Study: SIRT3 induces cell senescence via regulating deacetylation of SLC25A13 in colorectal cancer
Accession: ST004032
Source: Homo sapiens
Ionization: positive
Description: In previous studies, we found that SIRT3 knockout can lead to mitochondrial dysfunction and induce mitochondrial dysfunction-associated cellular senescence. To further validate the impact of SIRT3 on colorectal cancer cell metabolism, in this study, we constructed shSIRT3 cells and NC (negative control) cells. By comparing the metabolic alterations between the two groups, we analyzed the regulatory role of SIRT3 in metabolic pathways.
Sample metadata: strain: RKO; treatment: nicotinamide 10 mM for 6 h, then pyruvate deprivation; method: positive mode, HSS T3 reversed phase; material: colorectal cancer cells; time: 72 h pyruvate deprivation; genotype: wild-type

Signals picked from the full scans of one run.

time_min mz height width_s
8.90 550.159 7.2e5 8
8.90 474.267 3.7e5 4
8.90 220.063 3.5e5 4
8.90 153.102 3.3e5 5
8.93 336.165 2.2e6 5
8.93 268.200 3.3e5 4
8.94 116.107 9.2e5 6
8.94 284.055 5.9e5 4
8.96 779.241 3.2e5 21
8.98 91.054 1.5e6 7
8.98 476.123 8.3e5 9
8.98 120.055 4.8e5 5
8.98 158.117 4.3e5 7
8.98 257.102 4.0e5 4
8.99 174.112 8.8e5 10
8.99 110.522 6.0e5 16
8.99 202.106 5.2e5 6
9.01 288.179 5.1e5 4
9.01 952.849 3.2e5 9
9.03 204.122 9.7e5 7
9.03 157.085 3.2e5 13
9.04 228.122 2.9e6 5
9.04 262.073 1.7e6 5
9.04 515.167 1.0e6 8
9.04 472.173 8.9e5 5
9.04 182.117 5.3e5 9
9.04 200.127 4.7e5 6
9.04 952.402 3.3e5 9
9.04 198.112 3.2e5 12
9.06 277.067 5.0e5 4
9.07 314.127 3.1e6 4
9.07 174.184 1.0e6 4
9.07 376.188 4.3e5 4
9.07 130.159 3.2e5 6
9.09 287.214 9.5e5 5
9.09 396.157 8.4e5 5
9.09 917.308 3.2e5 6
9.11 794.869 4.4e5 13
9.11 851.646 4.0e5 7
9.11 462.188 3.8e5 7
9.12 172.132 7.6e5 7
9.12 220.063 5.0e5 5
9.12 851.789 4.0e5 9
9.12 262.236 3.7e5 4
9.12 917.002 3.4e5 4
9.14 234.205 2.2e6 5
9.16 440.146 1.4e6 5
9.16 97.991 4.4e5 96
9.17 123.080 6.1e5 45
9.17 318.189 3.6e5 4
9.17 225.086 3.4e5 5
9.19 123.044 1.1e6 5
9.21 227.153 1.3e6 4
9.21 208.096 7.2e5 5
9.22 321.129 1.8e6 9
9.22 299.147 1.6e6 9
9.22 352.131 1.0e6 5
9.22 135.080 8.3e5 10
9.22 574.283 7.8e5 4
9.22 238.106 5.7e5 4
9.22 287.145 5.7e5 11
9.22 331.107 5.0e5 5
9.22 196.096 5.0e5 6
9.22 273.166 4.6e5 8
9.22 251.184 4.5e5 8
9.22 795.071 3.7e5 6
9.22 650.972 3.5e5 9
9.22 165.075 3.3e5 8
9.24 454.162 1.7e6 5
9.24 110.522 6.1e5 7
9.24 246.078 4.4e5 4
9.24 111.522 3.3e5 22
9.27 218.138 9.6e5 4
9.27 168.101 6.1e5 5
9.27 214.106 5.6e5 5
9.27 139.017 3.8e5 113
9.30 460.118 7.1e5 11
9.30 110.522 6.1e5 6
9.30 714.472 4.4e5 21
9.32 318.299 4.5e5 7
9.34 427.151 1.5e6 5
9.34 345.219 1.1e6 5
9.34 137.059 4.1e5 23
9.35 402.203 6.3e5 6
9.35 424.185 4.9e5 4
9.37 206.080 1.3e6 5
9.37 284.117 9.7e5 4
9.37 335.104 6.0e5 12
9.39 166.105 2.9e6 6
9.39 857.764 3.5e5 14
9.39 705.135 3.5e5 22
9.39 114.037 3.2e5 11
9.40 179.063 2.9e6 5
9.40 160.042 1.5e6 8
9.40 110.521 4.8e5 4
9.40 153.054 4.5e5 9
9.40 779.969 4.1e5 11
9.40 659.975 4.0e5 22
9.42 375.096 1.2e6 8
9.42 198.075 1.2e6 6
